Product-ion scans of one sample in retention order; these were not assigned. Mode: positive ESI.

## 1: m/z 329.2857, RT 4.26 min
92.0564	8
97.9899	7
99.0793	8
105.0359	9
135.0803	10
149.0602	26
187.9301	8
189.1285	8
194.1291	8
217.0715	8
226.2158	100
227.2176	23
227.2439	8
249.1874	7
265.1913	7
269.0939	8
269.1743	17
270.1745	10
275.2061	8
293.2091	5
294.9186	8
296.2499	8
302.1495	8
327.2455	7
327.2923	7

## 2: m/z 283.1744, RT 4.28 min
97.0671	4
105.0705	5
107.0492	100
108.0530	12
109.0556	5
109.1027	6
117.0937	4
121.0629	5
123.1156	5
125.0955	8
133.0644	8
135.1175	7
147.0791	12
149.1302	5
150.0615	4
159.1327	5
189.1270	27
191.1351	9
197.1266	5
215.1921	5
218.1008	6
223.1713	5
239.2364	5
240.2362	5
243.1608	5
247.2386	8
265.1880	5
265.2527	7

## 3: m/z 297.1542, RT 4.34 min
95.0850	3
97.1042	3
99.0791	3
101.0620	3
107.0488	100
108.0513	8
131.0507	3
133.0643	11
137.1316	3
145.1206	3
153.1284	2
159.1150	4
179.0007	3
181.0922	3
209.1194	3
209.1464	3
215.1959	3
237.0975	3
239.2336	5
256.1088	3
257.2470	23
258.2526	12
263.1615	4
275.2602	7
276.2565	3
277.1862	3
279.2023	3
295.1538	3

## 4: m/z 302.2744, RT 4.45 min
105.0673	4
107.0699	4
109.0985	4
133.0888	4
151.1495	4
167.1051	4
177.1304	4
183.1754	6
184.1740	5
199.0881	5
200.1959	6
208.0181	5
221.1915	4
227.1717	4
236.2373	11
237.2346	7
242.1293	4
246.2260	6
248.2332	5
249.2378	5
251.2218	4
254.2439	5
264.2279	8
266.2470	100
267.2500	27
268.2554	6
284.2573	15
285.2712	9

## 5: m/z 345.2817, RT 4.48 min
95.0871	2
97.0650	3
105.0347	5
106.0365	2
107.0441	2
107.0873	2
133.0979	2
163.0760	11
164.0783	3
169.0795	2
196.1367	2
210.1155	2
223.1265	3
226.2159	100
227.2173	11
228.2279	2
229.1026	2
244.1691	2
285.3518	2
291.1575	2
293.2084	3
299.2634	5
307.6689	2
311.1838	2
311.2257	2
325.2879	2
326.1885	2
343.2703	3

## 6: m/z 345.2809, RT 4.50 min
105.0364	5
150.1296	4
163.0730	12
164.0844	8
209.1511	5
223.1682	5
226.2153	100
227.2182	22
240.2274	5
253.2806	4
287.9336	5
288.0382	4
298.1880	5
315.1523	4
323.2652	7
325.9409	4
343.1986	4
343.2634	3

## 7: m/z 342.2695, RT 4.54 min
105.0341	4
111.1137	3
123.0471	4
123.0824	4
127.0353	3
144.0989	3
163.0748	6
163.1479	3
165.0963	4
179.0833	3
180.9211	3
181.1592	3
189.1174	3
195.1357	3
200.1696	3
212.0565	3
237.7716	4
238.2204	5
240.2315	100
241.2346	23
242.2375	4
283.1838	6
284.0972	3
299.2532	3
303.9801	3
319.1405	5
323.2438	3
326.9432	5

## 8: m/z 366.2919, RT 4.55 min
99.0812	24
126.0491	26
129.0578	32
133.0888	28
147.0807	27
157.1187	50
191.0635	37
211.1369	27
215.1678	53
240.2326	40
244.1052	28
262.2155	100
263.2262	24
295.1574	28
307.2718	46
308.2745	51
319.2137	31
321.2869	23
347.2658	24
349.2567	36
350.2621	24
363.8801	32

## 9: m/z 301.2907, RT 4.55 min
90.0964	2
131.0713	2
154.1290	2
178.1666	3
183.1018	4
188.1698	2
198.9928	2
220.2169	2
234.2318	3
240.2313	100
241.2343	18
242.2328	3
243.1079	2
258.0905	2
258.2467	5
265.2526	2
276.2609	2
283.1664	2

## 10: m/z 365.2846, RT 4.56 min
87.0113	5
115.0767	6
117.0929	6
126.0521	53
145.0958	5
157.1214	12
170.1904	5
175.1330	5
193.1439	5
204.0871	5
215.0985	6
215.1666	12
223.0641	6
240.2301	40
241.2325	12
244.1288	6
251.1304	5
262.2137	100
263.2158	22
284.2714	5
307.2702	96
308.2745	13
311.1976	5
321.2878	16
349.2530	15
362.7704	14
363.2658	9
363.7093	6

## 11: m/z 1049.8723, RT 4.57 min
126.0520	7
240.2303	44
241.2365	10
262.2144	49
263.2170	11
264.2248	3
307.2698	49
308.2736	11
309.2780	3
362.2698	6
365.2759	100
366.2797	20
367.2837	4
381.2387	5
399.2475	11
484.3042	5
704.5530	3
705.5670	3
707.5645	95
708.5658	55
709.5677	8
710.5532	3
875.7009	6
876.1971	7
876.7009	6
1047.3433	4
1048.3529	3
1049.8583	3

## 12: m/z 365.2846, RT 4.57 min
95.0793	5
110.1079	6
126.0523	33
127.0519	6
133.0841	5
137.0606	6
157.1199	29
175.1356	5
190.1165	5
193.1439	5
215.1611	5
240.2300	34
241.1495	5
241.2378	6
262.2129	100
263.2155	14
284.2077	5
286.9695	5
297.3027	5
301.9348	5
307.2711	46
308.2749	15
326.2567	5
349.2571	8
362.2547	5
362.7687	16
363.2721	9
363.7775	5

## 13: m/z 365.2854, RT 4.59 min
108.0440	13
117.0936	12
123.0448	15
123.0691	15
126.0485	15
193.0362	15
201.1073	16
230.1570	15
232.1278	13
240.2297	63
242.2499	15
253.1413	13
262.2159	37
307.2703	73
308.2773	26
321.2771	13
323.0792	13
337.8970	13
347.3101	13
349.2563	100
350.2602	26
352.2816	18
352.9386	14
357.6680	19
362.6976	13
363.1900	14
363.2166	14
363.2641	14

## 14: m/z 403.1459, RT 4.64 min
105.0704	30
118.0854	27
123.0405	27
151.1080	29
155.0833	29
171.9327	28
183.0292	100
184.0284	30
188.0826	26
197.0063	29
211.0230	49
215.0626	29
217.1358	28
258.0536	43
259.0551	35
269.0398	33
288.1024	29
301.0627	45
303.0831	26
310.2551	30
324.1739	28
325.0658	31
328.0154	27
331.2170	26
335.9302	31
357.0631	33
383.0975	28
385.2174	29

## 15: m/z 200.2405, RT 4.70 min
106.9899	9
109.0998	6
115.9813	5
124.9666	6
128.9464	5
130.0060	6
135.9492	5
153.9502	6
158.0017	16
158.0636	8
158.9627	5
160.9562	8
162.0072	7
163.0743	6
178.0101	8
178.9929	5
181.0870	5
200.2371	100

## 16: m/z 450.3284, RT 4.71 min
102.0679	9
105.0358	11
116.0847	11
129.0669	11
135.1164	14
167.9493	8
189.0873	8
201.1596	12
211.1477	16
211.9929	8
213.1292	9
225.1615	8
227.1287	22
239.1818	9
254.2004	10
259.2001	9
275.1644	8
294.2121	10
339.2635	15
383.4440	10
393.0881	20
413.2570	13
413.3075	8
414.2997	100
415.3041	57
416.3050	10
432.3087	24
433.3206	14

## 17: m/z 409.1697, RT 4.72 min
99.0772	72
123.0449	69
127.1070	72
153.1212	90
167.0640	76
179.0008	90
180.1064	79
207.1347	66
209.1166	79
224.8583	83
231.1626	76
233.1225	86
248.1369	66
251.1179	72
296.8643	79
353.9479	90
369.2084	52
371.1790	72
375.2416	55
377.2710	69
388.2748	100
407.2371	100
407.2787	83

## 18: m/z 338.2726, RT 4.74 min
107.0853	70
109.0985	65
111.0844	54
117.0678	65
131.0781	51
161.0091	68
177.0749	54
197.0958	62
202.8847	59
269.1817	62
283.1720	100
284.1682	54
292.2034	54
293.1728	54
310.1570	51
312.9081	54
319.1888	57
321.1986	41
327.8425	81
329.1649	54
336.1707	57

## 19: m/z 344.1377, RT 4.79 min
105.0335	19
111.0437	10
123.1199	9
144.1013	8
145.0192	9
155.0715	16
159.0298	17
163.0763	35
164.0811	8
170.2008	9
181.0361	9
181.0602	9
193.1201	11
207.0563	9
236.0762	9
240.2319	100
241.2340	37
251.0774	19
253.1762	10
254.2469	20
255.2429	11
273.0651	16
273.1923	9
303.1868	10
311.3240	8
322.1151	8
325.1998	9
342.1497	9

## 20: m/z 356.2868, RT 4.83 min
138.0634	7
141.0910	10
150.0565	7
157.1325	7
163.1097	8
167.1051	8
171.0943	7
181.0869	7
195.1740	23
202.9951	7
213.1803	9
226.0853	7
263.1651	6
285.2847	7
297.2074	100
298.2069	17
299.2154	8
321.2487	8
341.2361	6
354.6814	8

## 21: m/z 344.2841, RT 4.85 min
99.0792	9
105.0314	9
111.0425	8
153.0719	10
153.0941	9
163.0742	46
164.0725	15
176.1501	9
183.1740	15
193.1053	8
205.0170	8
207.9051	8
207.9400	9
227.1328	10
233.1740	9
234.1709	10
238.1672	8
240.2310	100
241.2352	16
251.2029	8
254.2624	8
267.2281	8
276.9149	11
285.2057	28
291.1983	8
303.1556	9
325.1660	11
342.1791	9

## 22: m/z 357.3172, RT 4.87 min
105.0327	3
122.0566	3
163.0747	6
213.1816	3
221.0939	3
235.1546	3
251.9439	3
253.9138	3
254.2467	100
255.2486	18
277.1068	4
297.2057	7
323.2223	3
329.1541	3
355.2448	3

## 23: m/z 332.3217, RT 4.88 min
90.1246	17
98.9843	12
126.0981	18
126.1293	19
149.0590	100
150.0564	18
173.1129	16
187.1103	19
210.0980	16
219.1117	16
227.0128	20
243.2101	16
256.0534	16
265.8971	19
270.2772	16
275.0125	19
280.2408	18
306.1607	16
309.8802	16
312.2120	16
313.2069	18
314.2599	17
315.2193	29
316.2807	12
330.2333	25

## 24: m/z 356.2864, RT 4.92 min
103.0362	6
121.0386	5
121.1074	5
133.1002	5
139.0518	11
144.1067	5
145.1029	5
155.1018	5
166.0940	5
169.1958	5
171.0786	6
173.0946	4
178.1293	4
188.1151	5
195.1714	22
213.1866	11
214.1894	6
219.1726	11
239.1868	5
254.2559	5
281.2164	5
297.0696	5
297.2049	100
298.2074	22
299.2168	9
315.1451	5
322.2363	5
340.0345	5

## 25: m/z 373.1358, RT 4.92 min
127.0352	53
137.0234	47
149.0474	44
159.0397	49
168.0090	58
171.0993	49
181.0654	60
183.0243	100
191.0057	58
201.0593	100
203.1310	47
207.8219	53
215.0605	51
227.0667	58
245.1455	53
248.0647	51
265.2167	51
265.9166	60
285.0372	70
290.0695	51
295.1640	49
296.0459	53
299.0564	56
300.0646	84
331.2095	56
342.0282	51
355.2655	51
358.1038	86

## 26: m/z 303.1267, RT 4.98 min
123.0449	100
141.0508	43
149.0912	41
161.1327	52
204.1127	43
217.1621	43
231.1324	48
240.2274	89
285.1101	43
285.2727	39
286.2810	30
294.9115	50

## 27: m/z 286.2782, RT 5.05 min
103.0762	8
108.0875	3
109.1006	4
113.0577	4
115.0732	6
119.0834	6
121.0997	6
122.1050	4
135.1160	4
151.1459	4
171.1385	4
187.1730	4
197.1918	7
201.1877	4
215.2036	4
233.1066	4
238.2540	8
243.2370	4
247.0826	4
247.2429	5
257.0822	4
262.0469	4
268.2623	100
269.2655	8
270.2645	6
271.1981	4
278.1537	4
286.2805	13

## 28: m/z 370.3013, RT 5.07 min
127.1563	34
133.1094	32
144.0989	32
161.0948	37
183.1420	36
188.0089	34
191.1056	37
199.1329	32
226.0643	32
254.2466	100
255.2524	34
268.2593	32
285.0127	41
287.1312	34
300.7407	39
309.2751	34
311.2156	61
312.2244	24
322.1900	32
333.2462	37
337.1866	34
349.1392	32
354.2621	32
368.2785	32

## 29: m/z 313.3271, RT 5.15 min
95.0852	5
106.0869	7
113.1284	5
133.1049	5
149.0584	9
151.1447	6
168.1116	6
205.1879	5
214.1404	6
214.9179	6
220.0724	5
236.9386	5
248.0023	6
257.0759	5
261.2222	5
265.7126	8
268.2640	100
269.2670	19
271.2715	5
277.2195	6
279.2274	11
284.1409	6
287.1280	5
295.2315	6
297.8620	5
311.2140	6
311.2943	7

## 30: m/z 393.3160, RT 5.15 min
121.0287	53
161.1328	53
227.0760	47
248.8735	42
258.1513	42
263.2358	32
274.2285	47
277.1765	36
290.2435	75
291.2426	55
293.1866	47
324.0916	47
335.3012	100
338.2774	36
349.3252	38
359.2530	49
361.7859	45
368.7661	38
384.2776	38
391.2580	42
391.3091	36

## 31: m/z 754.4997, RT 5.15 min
111.0802	6
120.0873	5
146.1011	6
147.1218	6
168.0910	6
171.1151	7
237.1192	7
265.1393	8
266.0757	7
268.2603	10
303.1212	8
318.3026	5
326.1708	8
371.3122	7
371.3260	5
372.3214	6
387.2022	6
390.8019	7
393.3036	5
415.2143	5
416.2024	6
432.2434	5
437.1935	100
438.1969	33
439.1948	12
440.2058	11
701.3640	6
752.4323	9

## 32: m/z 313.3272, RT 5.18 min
97.9957	9
105.0704	10
107.0832	11
123.0779	12
123.1199	12
125.0999	10
133.0979	22
134.1022	11
145.1126	12
147.1169	9
149.0589	37
150.0589	10
169.1184	12
171.1046	12
196.0421	11
217.0742	10
223.0642	11
245.0927	11
266.2799	14
268.2629	100
268.3375	12
269.2666	24
277.2126	17
294.2735	32
295.2253	15
296.2268	16
297.2411	10
311.1241	13

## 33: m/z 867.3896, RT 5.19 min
105.0724	6
128.0749	5
156.1074	5
207.1404	5
227.1448	5
239.1716	5
249.1934	5
268.2626	4
270.0076	5
295.1129	5
315.1841	6
335.3107	4
374.8767	5
376.8965	5
395.1173	5
437.1822	4
451.2889	9
453.1685	100
454.1668	22
455.1674	19
456.1526	5
456.2461	5
510.2040	6
564.3537	6
569.3381	5
621.6948	6
659.2153	5
814.3620	5

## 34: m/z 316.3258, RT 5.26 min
99.0397	24
149.0594	100
163.0754	27
207.0318	37
212.8941	24
225.0612	50
229.0020	29
245.1894	26
250.2271	31
257.2321	29
268.0706	27
279.2192	29
281.2077	26
300.2860	27
314.3090	19

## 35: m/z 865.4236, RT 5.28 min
101.0581	14
111.0445	25
112.9487	14
114.0607	13
127.0766	16
149.0961	13
155.0700	100
156.0731	15
173.0796	49
191.0635	14
199.0881	14
217.1114	24
218.1242	14
245.2204	12
261.1310	14
309.1389	12
324.1344	13
345.1424	13
389.1764	14
433.1951	16
453.1641	13
508.9116	12
525.2953	13
539.6823	15
647.2489	13
709.5169	15
743.5978	14
838.1986	12

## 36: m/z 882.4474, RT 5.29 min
137.0561	15
149.1010	16
155.0679	42
173.0798	25
183.1206	12
193.0860	13
197.1014	13
199.0926	15
203.0689	15
211.1427	16
213.0160	16
217.1049	18
219.1119	13
237.1188	12
261.1235	12
327.1518	19
370.1991	14
390.1694	12
454.9392	12
510.0560	12
601.2507	12
739.2833	12
813.0920	15
843.3641	12
865.4095	49
866.4039	10
867.4426	15
882.4370	100

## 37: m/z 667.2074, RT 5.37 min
105.0310	6
149.0545	7
160.9863	4
162.9726	4
189.0407	4
227.1268	4
243.1048	3
334.1069	3
337.1088	4
350.2173	4
351.1555	4
353.0786	100
354.0795	19
355.0792	10
356.0718	4
384.2111	4
386.0488	4
430.1811	4
438.5261	4
479.7274	4
497.2860	4
507.2265	3
514.2491	3
557.3054	4
596.8546	4
609.3880	4
625.2889	4
631.2590	3

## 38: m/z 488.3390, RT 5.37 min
105.0332	16
106.0362	1
107.0400	1
149.0596	13
160.9904	7
161.9933	1
177.1172	1
179.0005	5
197.0116	7
198.0076	1
215.0217	9
227.0638	1
239.0978	1
249.0396	1
267.0558	2
327.6984	1
332.1365	1
334.0950	100
334.2496	1
335.0977	12
371.0692	2
400.7051	1
445.2804	1
475.1068	2

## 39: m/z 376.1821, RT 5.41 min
105.0339	19
106.0354	4
111.8925	4
123.0800	4
130.0216	4
148.8933	4
149.0593	100
150.0619	26
157.1050	4
206.1028	4
227.1805	5
235.1300	4
265.1939	4
267.1501	2
343.2349	4
373.3154	10
374.3194	11

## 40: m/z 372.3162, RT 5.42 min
105.0310	30
107.0851	17
109.0693	19
127.1110	15
129.0576	22
149.0585	100
149.1298	14
150.0600	17
171.0914	19
189.1143	38
210.1555	16
268.2591	46
269.2658	26
309.1979	14
313.2354	36
314.2377	17
319.9133	23
336.2577	14
348.1698	14
352.2550	14

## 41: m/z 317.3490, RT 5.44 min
97.1013	6
105.0351	38
106.0394	9
111.1152	15
121.0992	10
131.9603	5
133.0978	6
137.1281	9
141.9518	5
149.0592	100
149.1293	10
150.0640	7
151.0810	6
151.1097	10
156.1123	7
161.1326	9
165.1268	5
176.1447	5
179.1762	8
207.1704	5
217.1883	5
223.1056	7
226.2197	5
245.2259	9
263.2351	17
279.2354	9
281.2442	5
299.2639	12

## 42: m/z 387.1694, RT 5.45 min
103.0745	6
117.0684	11
133.0657	7
136.9224	14
145.0639	16
147.0807	13
154.9330	7
155.1821	7
158.0734	8
165.0962	7
173.0974	28
191.1061	100
192.1089	11
201.1484	9
227.1258	9
237.1468	45
238.1493	11
243.1232	7
282.2766	31
305.1156	7
305.1526	10
323.1196	18
342.1281	9
359.1413	14
371.1838	20
372.1888	10
384.3161	9
385.2989	9

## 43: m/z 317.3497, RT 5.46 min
105.0324	29
106.0388	8
107.0420	7
121.0997	6
125.0932	7
135.0269	7
135.1171	9
149.0599	100
150.0652	24
151.0666	6
155.0559	9
156.9979	10
158.9796	9
161.1427	10
196.9785	7
207.1833	7
223.0641	8
225.0426	12
226.0404	9
248.9862	13
253.2439	6
255.1127	8
259.2031	10
263.2409	9
271.2045	7
299.0648	7
300.0584	8
300.2548	9

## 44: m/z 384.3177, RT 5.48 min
139.1119	17
154.9322	17
155.1079	18
160.1348	17
173.0932	31
181.1243	20
191.1043	56
195.9558	20
209.1137	17
223.2039	25
225.2102	18
228.1706	24
237.1483	61
251.1745	18
259.1615	19
282.2791	23
297.1486	22
305.1100	49
320.9387	17
323.1178	42
325.2375	100
326.2379	26
327.2292	18
334.9069	19
341.1303	57
359.0832	17
359.1361	47
368.2548	18

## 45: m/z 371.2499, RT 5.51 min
93.0681	27
94.0662	24
105.0622	26
111.0781	24
116.9366	26
125.0964	43
127.1105	93
128.1143	24
135.0778	23
143.1080	26
145.1198	26
153.0891	26
171.1022	100
172.1021	25
189.1138	55
197.0790	27
201.9823	25
219.0824	25
220.0339	27
227.1236	57
258.1991	30
265.1003	25
268.2630	40
269.2690	94
343.1591	42
352.2518	33
368.2430	24
369.2926	25

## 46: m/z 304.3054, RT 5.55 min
91.0537	36
167.1050	34
169.1648	48
183.1056	33
195.0939	40
200.1554	45
208.1028	33
212.2379	100
218.1211	34
234.1160	34
268.1778	36
274.7850	41
275.1410	47
284.2971	29
302.3095	52

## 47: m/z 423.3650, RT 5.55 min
131.0859	4
136.9233	3
156.9680	4
165.0988	4
231.1171	3
252.9369	4
253.9358	3
256.9864	4
270.1283	4
292.2610	3
320.1982	3
320.2939	100
321.2983	26
322.3039	7
343.1984	3
345.1717	3
357.2732	4
382.1585	5
383.1645	5
384.1486	4
407.2464	3
421.2578	2
423.3602	13

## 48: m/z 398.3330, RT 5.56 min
133.1022	67
144.1012	85
149.1348	85
163.0741	70
207.0573	81
214.1315	70
227.1327	100
233.1496	96
237.2131	48
244.8686	70
265.9425	85
269.1783	89
283.1829	74
311.2326	74
326.0879	70
339.2559	56
347.2729	81
350.1428	78
376.6995	74

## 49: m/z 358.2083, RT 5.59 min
105.0333	13
107.0490	6
116.0546	6
121.0965	5
135.0809	13
161.0957	18
162.0970	5
163.0760	30
164.0869	8
175.1541	5
191.1066	100
192.1108	16
193.1163	6
201.1101	5
201.1496	5
207.1060	5
217.1034	5
221.1530	5
225.0431	5
226.2138	5
235.0997	5
235.9326	6
246.2270	5
252.0228	6
263.2293	6
281.1505	7
321.2388	5
334.0560	5

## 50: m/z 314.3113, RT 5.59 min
95.0859	9
105.0336	16
143.0863	6
149.0600	18
167.1411	7
168.1089	6
179.1790	8
191.1404	6
207.8448	6
225.2251	6
231.1413	6
266.2892	5
267.2768	6
278.2232	6
278.2770	8
278.3293	7
294.2869	6
295.2186	6
296.2939	100
297.2171	6
297.2982	20
312.2753	6
312.3267	5

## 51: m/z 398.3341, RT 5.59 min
179.9969	35
201.0988	45
203.1112	31
209.9569	32
214.0617	34
227.9691	31
282.0500	32
283.1655	35
311.1285	27
335.1470	21
335.9227	32
337.1080	32
339.1838	29
339.2522	100
340.2481	23
345.7002	35
359.1535	29
373.1771	32
379.2700	34
395.2779	29
396.2838	31

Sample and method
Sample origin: Homo sapiens
Mass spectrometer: maXis
Study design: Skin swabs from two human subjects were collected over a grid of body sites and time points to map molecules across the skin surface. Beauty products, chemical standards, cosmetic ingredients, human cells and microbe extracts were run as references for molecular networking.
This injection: material: skin swab
Project: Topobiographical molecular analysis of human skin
